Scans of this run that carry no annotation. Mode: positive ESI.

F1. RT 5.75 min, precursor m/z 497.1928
# m/e;relative abundance
184.0932;200
249.0657;200
378.0870;200
378.1116;200
382.1693;200
383.1368;200
383.1698;400
408.1953;400
480.1403;200
480.1680;999
480.1988;200

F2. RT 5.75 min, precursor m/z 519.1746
# m/e;relative abundance
164.0199;333
305.0799;333
338.1345;333
360.1190;333
400.0709;333
400.1018;333
457.1291;333
457.1832;333
473.6836;333
475.1313;666
475.1497;999
475.1834;666
475.2048;666

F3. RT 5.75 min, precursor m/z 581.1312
# m/e;relative abundance
142.0423;145
164.0289;290
164.0433;145
179.9980;145
305.0627;290
306.0625;145
330.0082;145
352.0342;145
374.0132;290
374.0349;290
396.0533;145
396.0785;290
418.0460;290
440.0757;581
440.0934;436
462.0606;999
462.0727;436
462.0908;581

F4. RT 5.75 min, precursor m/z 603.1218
# m/e;relative abundance
164.0325;281
179.9980;281
180.0206;70
305.0603;210
305.0922;70
321.0283;281
321.0610;140
396.0309;70
402.0859;70
440.0167;70
440.0374;70
446.1040;999
462.0969;396
462.1392;70
484.0371;140
484.0711;70
587.1313;140
603.1264;210

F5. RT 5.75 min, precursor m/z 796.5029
# m/e;relative abundance
164.0271;999
514.0855;999
722.2657;999

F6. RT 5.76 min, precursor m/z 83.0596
# m/e;relative abundance
42.0378;999
43.0405;333
54.0346;333
56.0498;666
56.0571;666
66.0367;999

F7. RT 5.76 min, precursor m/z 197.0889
# m/e;relative abundance
70.9542;500
72.9351;500
109.0728;500
111.9801;500
114.9483;999
151.0987;500
152.0676;999
197.0852;500

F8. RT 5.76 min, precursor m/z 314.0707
# m/e;relative abundance
164.0271;75
173.0326;999

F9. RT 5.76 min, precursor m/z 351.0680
# m/e;relative abundance
351.0725;999
351.0936;250

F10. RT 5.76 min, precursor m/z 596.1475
# m/e;relative abundance
173.0215;59
173.0345;89
305.0603;59
314.0670;193
411.0934;59
446.1010;59
446.1129;59
455.1003;999
461.0643;187
596.1445;59

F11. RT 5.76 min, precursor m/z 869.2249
# m/e;relative abundance
179.9923;51
305.0603;51
305.0750;102
446.1069;420
446.1277;202
455.1123;51
587.1653;999
609.1323;51
662.1355;51
706.1627;51
728.1312;151
728.1957;410
750.1437;202
750.1784;202
750.2554;102
750.2861;102
866.4836;51
866.6325;51

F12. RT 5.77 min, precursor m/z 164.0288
# m/e;relative abundance
58.0633;46
60.0807;46
62.9817;999
87.0334;46
104.0942;46
105.0441;46

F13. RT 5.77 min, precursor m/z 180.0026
# m/e;relative abundance
78.9503;999

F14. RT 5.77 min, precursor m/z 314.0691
# m/e;relative abundance
120.0047;51
164.0236;51
173.0253;999
209.0549;51

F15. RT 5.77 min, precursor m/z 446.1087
# m/e;relative abundance
119.9970;36
164.0290;999
305.0678;141

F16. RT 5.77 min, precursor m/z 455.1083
# m/e;relative abundance
119.9985;33
164.0308;230
173.0290;999
270.0273;33
305.0605;33
314.0598;190
314.0872;264

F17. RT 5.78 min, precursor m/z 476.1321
# m/e;relative abundance
119.9985;104
164.0254;999
173.0216;52
335.0976;78

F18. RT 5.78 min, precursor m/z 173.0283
# m/e;relative abundance
173.0365;999

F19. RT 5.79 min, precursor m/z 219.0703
# m/e;relative abundance
62.9829;999
84.0740;333
85.0846;333
86.0283;333
99.9739;333
219.0731;333

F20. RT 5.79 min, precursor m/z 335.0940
# m/e;relative abundance
146.0581;6
155.0332;6
189.0705;9
203.0502;119
245.0549;9
317.0780;11
335.0979;999

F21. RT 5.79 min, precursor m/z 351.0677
# m/e;relative abundance
104.9909;333
173.0291;333
335.0824;666
335.1107;333
351.0651;999

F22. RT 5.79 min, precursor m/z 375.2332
# m/e;relative abundance
60.0557;190
70.0622;285
86.0935;95
88.0722;95
112.0814;285
129.0625;95
140.0831;190
157.1029;285
183.1433;190
211.1428;190
225.1737;999
242.1970;380
270.2007;190
271.1741;190
288.1984;285
288.2174;190
358.1967;380
358.2260;285

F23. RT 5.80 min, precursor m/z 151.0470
# m/e;relative abundance
107.0496;999

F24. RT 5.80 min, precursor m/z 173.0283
# m/e;relative abundance
60.0796;999
70.0621;999
98.9772;999
98.9856;999

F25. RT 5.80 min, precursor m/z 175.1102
# m/e;relative abundance
70.0645;999

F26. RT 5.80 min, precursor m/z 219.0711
# m/e;relative abundance
62.9761;333
70.0645;999
72.0819;333
84.0868;333
219.0687;333

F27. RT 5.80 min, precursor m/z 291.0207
# m/e;relative abundance
124.9434;91
137.0115;30
198.9777;999
216.9813;30

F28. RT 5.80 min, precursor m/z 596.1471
# m/e;relative abundance
164.0235;75
173.0289;125
305.0775;75
314.0795;216
411.1048;50
446.0951;50
455.0974;999
596.1411;50

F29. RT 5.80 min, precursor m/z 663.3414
# m/e;relative abundance
164.0235;11
164.0361;33
305.0726;11
314.0695;11
360.1190;11
361.0876;11
446.0951;22
446.1188;11
446.1485;11
455.0944;11
462.0636;11
467.1218;11
493.2222;22
564.2759;33
603.0919;22
603.1057;44
661.2607;22
663.3474;999

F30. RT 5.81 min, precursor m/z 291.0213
# m/e;relative abundance
124.9324;63
198.9757;999

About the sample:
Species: Homo sapiens
MS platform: ABI Sciex 6600 TripleTOF
Material: Cultured cells
Strain: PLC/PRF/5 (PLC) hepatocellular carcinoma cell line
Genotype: circLARP2 knockout
This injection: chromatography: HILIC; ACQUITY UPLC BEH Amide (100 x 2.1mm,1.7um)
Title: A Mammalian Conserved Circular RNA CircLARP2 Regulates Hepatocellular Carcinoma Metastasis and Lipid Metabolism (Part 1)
